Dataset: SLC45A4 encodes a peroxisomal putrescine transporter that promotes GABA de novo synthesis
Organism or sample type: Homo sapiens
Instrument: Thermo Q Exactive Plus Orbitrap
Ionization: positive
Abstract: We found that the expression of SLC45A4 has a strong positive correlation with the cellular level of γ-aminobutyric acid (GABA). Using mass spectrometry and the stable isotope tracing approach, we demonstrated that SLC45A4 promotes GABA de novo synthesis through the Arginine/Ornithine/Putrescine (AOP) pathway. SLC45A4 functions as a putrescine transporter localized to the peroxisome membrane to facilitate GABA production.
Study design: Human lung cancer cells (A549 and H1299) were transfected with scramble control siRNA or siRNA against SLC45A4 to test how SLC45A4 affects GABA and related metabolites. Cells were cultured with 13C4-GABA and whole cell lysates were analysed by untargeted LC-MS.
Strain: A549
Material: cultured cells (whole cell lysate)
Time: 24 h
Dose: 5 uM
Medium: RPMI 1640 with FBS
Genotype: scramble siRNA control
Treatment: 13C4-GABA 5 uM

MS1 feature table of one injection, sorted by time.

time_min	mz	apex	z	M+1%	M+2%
10.75	178.024	3.7e4	-	-	-
10.77	177.957	5.4e4	-	-	-
10.79	243.983	5.4e4	-	-	-
10.81	300.891	8.8e4	-	-	-
10.81	474.826	5.1e4	-	-	-
10.84	316.910	3.2e4	-	-	-
10.86	256.889	5.3e4	-	-	-
10.87	275.934	1.4e5	-	-	-
10.88	240.924	1.8e5	-	-	-
10.89	279.005	1.0e5	-	-	-
10.90	316.960	9.4e4	-	-	-
10.90	373.911	7.2e4	-	-	-
10.90	452.844	5.2e4	-	-	-
10.92	340.883	4.0e4	-	-	-
10.92	237.978	1.4e5	-	-	-
10.92	183.974	4.1e4	-	-	-
10.93	158.922	7.2e4	-	-	-
10.94	376.848	8.9e4	-	-	-
10.94	382.865	8.3e4	-	-	-
10.94	458.849	3.1e4	-	-	-
10.95	398.830	3.6e4	-	-	-
10.96	360.883	6.8e4	-	-	-
10.96	380.857	5.3e4	-	-	-
10.96	395.894	4.7e4	-	-	-
10.96	496.808	4.0e4	-	-	-
10.97	297.916	2.0e5	-	-	-
10.97	430.862	3.5e4	-	-	-
11.00	319.898	3.2e4	-	-	-
11.04	354.866	1.0e5	-	-	-
11.05	373.175	4.4e4	-	-	-
11.07	278.880	4.6e4	-	-	-
11.08	324.274	3.3e4	-	-	-
11.12	401.206	1.0e5	-	-	-
11.13	445.382	3.5e4	-	-	-
11.13	260.010	3.5e4	-	-	-
11.14	286.248	3.3e4	-	-	-
11.15	746.097	3.8e4	-	-	-
11.16	335.181	4.6e4	-	-	-
11.16	422.035	9.2e4	-	-	-
11.17	603.022	1.6e5	1	20	-
11.17	583.977	3.7e4	-	-	-
11.18	625.004	7.8e4	-	-	-
11.18	360.032	6.2e4	-	-	-
11.18	479.981	5.8e4	-	-	-
11.18	501.963	3.6e4	-	-	-
11.18	304.066	8.6e4	-	-	-
11.18	401.049	7.3e4	-	-	-
11.18	388.022	4.4e4	-	-	-
11.18	486.000	4.1e4	-	-	-
11.19	367.134	2.1e5	1	14	-
11.19	405.009	9.1e4	-	-	-
11.19	380.129	4.1e4	-	-	-
11.20	464.018	1.7e5	1	14	-
11.20	458.000	5.5e4	-	-	-
11.20	665.127	4.7e4	-	-	-
11.20	577.959	3.2e4	-	-	-
11.20	423.031	4.4e4	-	-	-
11.21	366.040	1.8e5	1	12	-
11.22	399.144	2.0e5	1	18	-
11.32	149.128	5.3e4	-	-	-
11.36	338.892	1.2e5	-	-	-
11.37	236.944	4.7e4	-	-	-
11.40	284.959	3.6e4	-	-	-
11.42	218.934	1.0e5	-	-	-
11.42	360.874	7.3e4	-	-	-
11.46	180.109	4.5e4	-	-	-
11.46	281.942	3.7e4	-	-	-
11.49	151.168	5.1e4	-	-	-
11.50	449.337	5.7e4	-	-	-
11.52	181.167	4.5e4	-	-	-
11.54	179.155	1.9e5	-	-	-
11.54	132.140	3.4e4	-	-	-
11.55	525.029	3.3e4	-	-	-
11.56	649.943	3.5e4	-	-	-
11.56	181.164	1.1e5	-	-	-
11.56	509.006	8.3e4	1	26	-
11.56	337.898	4.0e4	-	-	-
11.57	197.193	6.7e4	-	-	-
11.58	567.930	3.6e4	-	-	-
11.58	529.985	2.0e5	1	13	-
11.59	551.967	6.6e4	-	-	-
11.60	135.140	3.8e4	-	-	-
11.68	117.114	3.8e4	-	-	-
11.82	192.123	2.0e5	-	-	-
11.82	271.107	3.6e4	-	-	-
11.83	313.088	1.1e5	-	-	-
11.86	237.093	7.6e4	-	-	-
11.88	304.031	1.3e5	-	-	-
11.88	335.070	1.0e5	-	-	-
11.88	291.097	4.6e4	-	-	-
11.88	262.050	4.4e4	-	-	-
11.89	376.195	3.9e4	-	-	-
11.89	326.013	1.2e5	-	-	-
11.89	282.041	5.0e4	-	-	-
11.89	288.058	5.0e4	-	-	-
11.89	207.058	3.8e4	-	-	-
11.91	402.000	3.8e4	-	-	-
11.91	319.096	3.6e4	-	-	-
11.91	186.077	5.3e4	-	-	-
11.91	297.114	4.9e4	-	-	-
11.91	202.143	4.0e4	-	-	-
11.91	357.052	3.8e4	-	-	-
11.92	420.278	8.3e4	-	-	-
11.92	373.100	4.4e4	-	-	-
11.93	364.044	4.9e4	-	-	-
11.94	128.174	8.1e4	-	-	-
11.94	242.126	4.8e4	-	-	-
11.94	195.134	4.7e4	-	-	-
11.94	168.154	4.3e4	-	-	-
11.95	228.037	9.7e4	-	-	-
11.95	347.995	5.0e4	-	-	-
11.96	127.143	1.7e5	-	-	-
11.97	119.118	1.0e5	-	-	-
12.01	176.116	3.8e4	-	-	-
12.04	310.040	4.1e4	-	-	-
12.14	130.097	2.3e5	-	-	-
12.14	127.098	1.0e5	-	-	-
12.17	112.087	7.5e4	-	-	-
12.17	129.113	4.9e4	-	-	-
12.22	197.100	3.5e4	-	-	-
12.23	484.975	5.2e4	-	-	-
12.24	102.034	3.1e4	-	-	-
12.25	502.001	1.4e5	-	-	-
12.26	506.957	5.2e4	-	-	-
12.30	528.939	3.2e4	-	-	-
12.46	173.078	3.9e4	-	-	-
12.47	123.112	3.4e4	-	-	-
12.50	161.116	3.7e4	-	-	-
12.50	121.124	1.5e5	-	-	-
12.51	133.097	9.5e4	-	-	-
12.51	140.138	8.0e4	-	-	-
12.51	121.102	5.6e4	-	-	-
12.52	138.128	1.5e5	-	-	-
12.59	91.114	5.1e4	-	-	-
12.60	240.916	4.7e4	-	-	-
12.62	76.103	6.0e4	-	-	-
12.75	138.136	8.7e4	-	-	-
12.75	613.158	8.4e4	1	26	-
12.78	199.127	3.5e4	-	-	-
12.82	147.113	1.2e5	-	-	-
12.82	110.142	7.1e4	-	-	-
12.83	92.131	1.1e5	-	-	-
12.83	136.121	3.2e4	-	-	-
12.84	483.991	6.3e4	-	-	-
12.84	129.139	7.7e4	-	-	-
12.84	379.993	3.2e4	-	-	-
12.89	203.223	1.2e5	-	-	-
12.89	85.042	3.2e4	-	-	-
12.90	177.007	3.9e4	-	-	-
12.92	376.923	5.1e4	-	-	-
12.92	297.990	4.7e4	-	-	-
12.93	502.973	3.6e4	-	-	-
12.95	187.191	8.0e4	-	-	-
12.95	278.955	5.9e4	-	-	-
12.96	338.967	1.1e5	-	-	-
12.96	260.044	4.5e4	-	-	-
12.97	523.997	4.8e4	-	-	-
13.00	322.918	1.1e5	-	-	-
13.01	189.159	3.8e4	-	-	-
13.02	300.937	2.4e5	-	-	-
13.03	420.970	8.5e4	-	-	-
13.04	398.904	4.2e4	-	-	-
13.06	246.181	3.4e4	-	-	-
13.12	180.161	4.1e4	-	-	-
13.13	382.939	6.5e4	-	-	-
13.13	316.911	3.2e4	-	-	-
13.18	112.051	7.0e4	-	-	-
13.21	257.932	6.0e4	-	-	-
13.25	259.951	4.3e4	-	-	-
13.27	85.042	3.3e4	-	-	-
13.32	142.938	2.4e5	-	-	-
13.33	262.897	1.2e5	-	-	-
13.33	382.855	3.5e4	-	-	-
13.34	297.907	3.1e4	-	-	-
13.34	262.888	3.9e4	-	-	-
13.38	161.128	2.7e5	-	-	-
13.38	242.641	4.4e4	-	-	-
13.45	144.102	5.9e4	-	-	-
13.55	85.042	3.4e4	-	-	-
13.59	278.880	3.6e4	-	-	-
13.59	85.042	3.1e4	-	-	-
13.67	179.128	3.5e4	-	-	-
13.68	389.214	3.3e4	-	-	-
13.71	300.891	6.2e4	-	-	-
13.75	85.042	3.1e4	-	-	-
13.75	284.888	1.1e5	-	-	-
13.77	340.883	4.8e4	-	-	-
13.81	85.042	3.1e4	-	-	-
14.07	85.042	3.2e4	-	-	-
14.09	233.078	3.8e4	-	-	-
14.11	185.128	3.1e4	-	-	-
14.13	369.249	3.6e4	-	-	-
14.13	85.042	3.3e4	-	-	-
14.46	85.042	3.4e4	-	-	-
14.64	85.042	3.1e4	-	-	-
14.71	85.042	3.5e4	-	-	-
14.84	85.042	3.3e4	-	-	-
14.94	107.967	6.2e4	-	-	-
14.98	85.042	3.1e4	-	-	-
15.11	365.135	3.3e4	-	-	-
15.15	244.932	3.9e4	-	-	-
15.16	368.945	4.2e4	-	-	-
15.29	189.970	3.2e4	-	-	-
15.29	450.948	3.1e4	-	-	-
15.32	318.900	4.9e4	-	-	-
15.33	157.083	3.3e4	-	-	-
15.34	261.109	1.0e5	-	-	-
15.34	180.109	3.3e4	-	-	-
15.39	384.976	3.7e4	-	-	-
15.39	408.937	3.2e4	-	-	-
15.41	263.984	5.4e4	-	-	-
15.43	302.973	1.8e5	-	-	-
15.44	426.987	1.5e5	-	-	-
15.45	173.078	3.3e4	-	-	-
15.49	344.900	4.4e4	-	-	-
15.50	85.042	3.1e4	-	-	-
15.51	344.984	2.6e5	-	-	-
15.52	286.942	8.0e4	-	-	-
15.55	404.922	6.4e4	-	-	-
15.57	242.052	3.7e4	-	-	-
15.57	247.003	1.1e5	-	-	-
15.57	618.198	4.3e4	-	-	-
15.59	618.072	4.4e4	-	-	-
15.59	617.947	4.9e4	-	-	-
15.59	114.128	4.2e4	-	-	-
15.60	617.822	4.9e4	-	-	-
15.60	706.224	3.2e4	-	-	-
15.61	166.667	6.4e4	-	-	-
15.61	142.035	3.5e4	-	-	-
15.61	198.989	1.0e5	-	-	-
15.61	710.076	4.0e4	-	-	-
15.61	621.317	3.3e4	-	-	-
15.62	709.933	3.7e4	-	-	-
15.63	158.996	6.0e4	-	-	-
15.63	117.114	3.8e4	-	-	-
15.65	184.045	7.6e4	-	-	-
15.65	177.007	4.2e4	-	-	-
15.65	502.973	4.0e4	-	-	-
15.65	709.789	4.0e4	-	-	-
15.65	218.033	1.3e5	-	-	-
15.65	420.970	8.3e4	-	-	-
15.65	85.042	3.4e4	-	-	-
15.67	90.092	1.1e5	-	-	-
15.67	201.026	5.8e4	-	-	-
15.69	225.072	4.8e4	-	-	-
15.69	259.951	4.2e4	-	-	-
15.70	203.223	1.2e5	-	-	-
15.70	129.139	7.7e4	-	-	-
15.71	187.191	7.4e4	-	-	-
15.71	322.909	5.4e4	-	-	-
15.72	260.044	4.5e4	-	-	-
15.73	139.050	9.1e4	-	-	-
15.73	85.042	3.6e4	-	-	-
15.75	168.154	3.8e4	-	-	-
15.75	196.619	3.4e4	-	-	-
15.76	841.865	4.5e4	-	-	-
15.76	166.107	4.1e4	-	-	-
15.76	281.933	3.2e4	-	-	-
15.77	918.398	3.2e4	-	-	-
15.77	252.144	5.6e4	-	-	-
15.78	297.916	3.3e4	-	-	-
15.79	234.169	6.5e4	-	-	-
15.79	841.782	3.6e4	-	-	-
15.81	184.073	1.3e5	-	-	-
15.81	284.879	5.8e4	-	-	-
15.81	841.614	3.1e4	-	-	-
15.81	193.129	1.1e5	-	-	-
15.81	239.665	7.6e4	-	-	-
15.81	841.697	3.9e4	-	-	-
15.81	918.215	3.8e4	-	-	-
15.83	85.042	3.8e4	-	-	-
15.83	478.323	5.3e4	-	-	-
15.84	206.138	7.9e4	-	-	-
15.84	235.117	3.2e4	-	-	-
15.85	841.948	4.0e4	-	-	-
15.86	306.870	4.2e4	-	-	-
15.86	123.085	3.3e4	-	-	-
15.87	262.906	2.3e5	-	-	-
15.87	346.889	3.1e4	-	-	-
15.88	175.119	1.3e5	-	-	-
15.88	134.081	9.1e4	-	-	-
15.89	240.924	7.0e4	-	-	-
15.89	85.042	4.0e4	-	-	-
15.91	327.141	3.3e4	-	-	-
15.91	85.042	4.2e4	-	-	-
15.92	310.912	3.8e4	-	-	-
15.95	186.912	1.7e5	-	-	-
15.96	382.866	3.8e4	-	-	-
15.97	180.904	7.3e4	-	-	-
15.98	85.042	4.3e4	-	-	-
15.99	156.077	9.0e4	-	-	-
15.99	266.123	3.4e4	-	-	-
15.99	300.891	6.0e4	-	-	-
16.01	154.102	3.3e4	-	-	-
16.07	246.933	8.6e4	-	-	-
16.07	271.078	3.2e4	-	-	-
16.09	174.112	3.2e4	-	-	-
16.09	220.925	1.8e5	-	-	-
16.10	242.907	9.4e4	-	-	-
16.11	248.912	3.6e4	-	-	-
16.13	85.042	4.5e4	-	-	-
16.17	204.922	5.0e4	-	-	-
16.17	85.042	4.4e4	-	-	-
16.20	714.641	4.2e4	-	-	-
16.24	714.557	3.3e4	-	-	-
16.25	714.807	4.3e4	-	-	-
16.25	714.724	4.0e4	-	-	-
16.29	85.042	3.8e4	-	-	-
16.35	353.229	3.3e4	-	-	-
16.40	85.042	4.3e4	-	-	-
16.50	85.042	4.4e4	-	-	-
16.55	205.068	5.0e4	-	-	-
16.58	117.087	3.5e4	-	-	-
16.62	85.042	4.4e4	-	-	-
16.66	120.089	3.1e4	-	-	-
16.67	350.217	5.4e4	-	-	-
16.68	280.175	4.8e4	-	-	-
16.73	85.042	4.6e4	-	-	-
16.77	141.091	3.4e4	-	-	-
16.90	188.128	4.0e4	-	-	-
16.90	173.128	3.5e4	-	-	-
16.97	150.112	7.9e4	-	-	-
16.98	185.117	3.5e4	-	-	-
17.04	146.081	5.8e4	-	-	-
17.12	152.128	7.3e4	-	-	-
17.15	85.042	4.2e4	-	-	-
17.18	85.042	4.1e4	-	-	-
17.21	305.159	3.1e4	-	-	-
17.23	85.042	4.0e4	-	-	-
17.23	343.144	3.6e4	-	-	-
17.26	85.042	4.2e4	-	-	-
17.28	422.289	4.2e4	-	-	-
17.32	85.042	4.2e4	-	-	-
17.33	130.086	6.4e4	-	-	-
17.36	189.073	8.6e4	-	-	-
17.41	85.042	4.0e4	-	-	-
17.43	164.920	2.1e5	-	-	-
17.47	135.080	4.8e4	-	-	-
17.47	85.042	4.2e4	-	-	-
17.49	148.097	3.1e4	-	-	-
17.54	246.923	7.8e4	-	-	-
17.55	257.099	4.2e4	-	-	-
17.55	85.042	4.1e4	-	-	-
17.57	286.216	1.9e5	-	-	-
17.63	286.915	3.2e4	-	-	-
17.63	85.042	4.3e4	-	-	-
17.63	368.945	3.7e4	-	-	-
17.68	144.063	4.1e4	-	-	-
17.68	124.097	3.3e4	-	-	-
17.69	204.913	4.0e4	-	-	-
17.72	272.200	8.3e4	-	-	-
17.72	85.042	4.2e4	-	-	-
17.79	85.042	4.6e4	-	-	-
17.79	186.995	3.0e5	-	-	-
17.80	268.914	7.6e4	-	-	-
17.81	301.140	3.9e4	-	-	-
17.81	309.282	3.2e4	-	-	-
17.82	210.956	1.3e5	-	-	-
17.82	270.894	3.1e4	-	-	-
17.83	85.042	4.1e4	-	-	-
17.83	413.265	4.1e4	-	-	-
17.85	327.007	1.6e5	-	-	-
17.85	287.220	6.8e4	-	-	-
17.85	292.284	6.1e4	-	-	-
17.85	315.173	3.2e4	-	-	-
17.85	304.248	1.2e5	-	-	-
17.85	324.216	1.2e5	-	-	-
17.85	247.226	1.1e5	-	-	-
17.85	416.373	8.3e4	-	-	-
17.85	85.042	4.3e4	-	-	-
17.87	264.253	1.3e5	1	18	-
17.87	304.284	4.6e4	-	-	-
17.88	436.341	1.5e5	-	-	-
17.88	372.065	4.7e4	-	-	-
17.88	85.042	4.5e4	-	-	-
17.89	226.987	1.8e5	-	-	-
17.89	107.070	4.2e4	-	-	-
17.89	198.149	3.1e4	-	-	-
17.89	91.055	3.1e4	-	-	-
17.90	199.169	6.8e4	-	-	-
17.91	256.154	9.1e4	-	-	-
17.91	374.062	4.3e4	-	-	-
17.91	437.345	3.9e4	-	-	-
17.91	284.185	2.5e5	1	16	-
17.91	338.341	2.4e5	1	22	-
17.91	211.096	1.0e5	-	-	-
17.91	396.394	6.0e4	-	-	-
17.91	464.373	4.8e4	-	-	-
17.91	85.042	4.3e4	-	-	-
17.92	226.904	9.9e4	-	-	-
17.92	167.106	4.6e4	-	-	-
17.93	330.263	6.5e4	-	-	-
17.93	447.346	3.8e4	-	-	-
17.93	155.106	3.5e4	-	-	-
17.93	308.907	3.2e4	-	-	-
17.93	331.001	5.2e4	-	-	-
17.94	384.325	3.1e4	-	-	-
17.95	230.247	2.6e5	1	15	-
17.95	182.117	8.6e4	-	-	-
17.95	172.133	5.1e4	-	-	-
